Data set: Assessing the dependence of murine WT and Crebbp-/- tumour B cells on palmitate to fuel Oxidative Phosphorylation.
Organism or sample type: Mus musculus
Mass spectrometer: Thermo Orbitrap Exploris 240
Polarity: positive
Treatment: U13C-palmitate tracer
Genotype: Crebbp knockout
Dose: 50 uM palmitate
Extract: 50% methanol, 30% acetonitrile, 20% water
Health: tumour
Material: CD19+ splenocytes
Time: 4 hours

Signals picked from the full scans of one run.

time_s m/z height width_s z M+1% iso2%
1154 482.363 6.0e4 14 - - -
1154 107.070 5.8e4 18 - - -
1154 182.118 5.6e4 14 - - -
1154 166.086 5.6e4 23 - - -
1155 405.200 1.3e6 22 1 23 -
1155 178.159 3.5e5 17 - - -
1155 172.133 2.8e5 20 - - -
1155 220.133 2.1e5 19 - - -
1155 275.175 1.9e5 15 - - -
1155 214.180 1.6e5 14 - - -
1155 354.206 1.2e5 11 - - -
1155 354.337 9.3e4 12 - - -
1155 423.249 9.3e4 22 - - -
1155 413.266 9.1e4 16 - - -
1155 227.212 8.6e4 14 - - -
1155 200.165 8.4e4 21 - - -
1155 614.484 8.0e4 19 - - -
1155 225.185 7.5e4 19 - - -
1155 351.207 7.3e4 13 - - -
1155 314.305 7.0e4 15 - - -
1155 407.226 6.9e4 17 - - -
1155 325.310 6.8e4 16 - - -
1155 320.165 6.3e4 12 - - -
1155 414.260 6.1e4 21 - - -
1155 328.321 5.8e4 8 - - -
1155 370.332 5.5e4 18 - - -
1155 371.237 5.4e4 16 - - -
1156 164.143 1.0e6 18 1 14 -
1156 684.203 5.8e5 16 1 56 41
1156 425.363 3.7e5 19 1 34 -
1156 419.316 3.2e5 18 - - -
1156 280.170 2.9e5 10 1 19 -
1156 680.481 2.3e5 14 1 50 -
1156 315.123 2.1e5 14 - - -
1156 212.033 1.9e5 29 - - -
1156 149.060 1.5e5 10 - - -
1156 226.159 1.5e5 15 - - -
1156 193.159 1.3e5 11 - - -
1156 447.346 1.1e5 17 - - -
1156 294.134 1.1e5 19 - - -
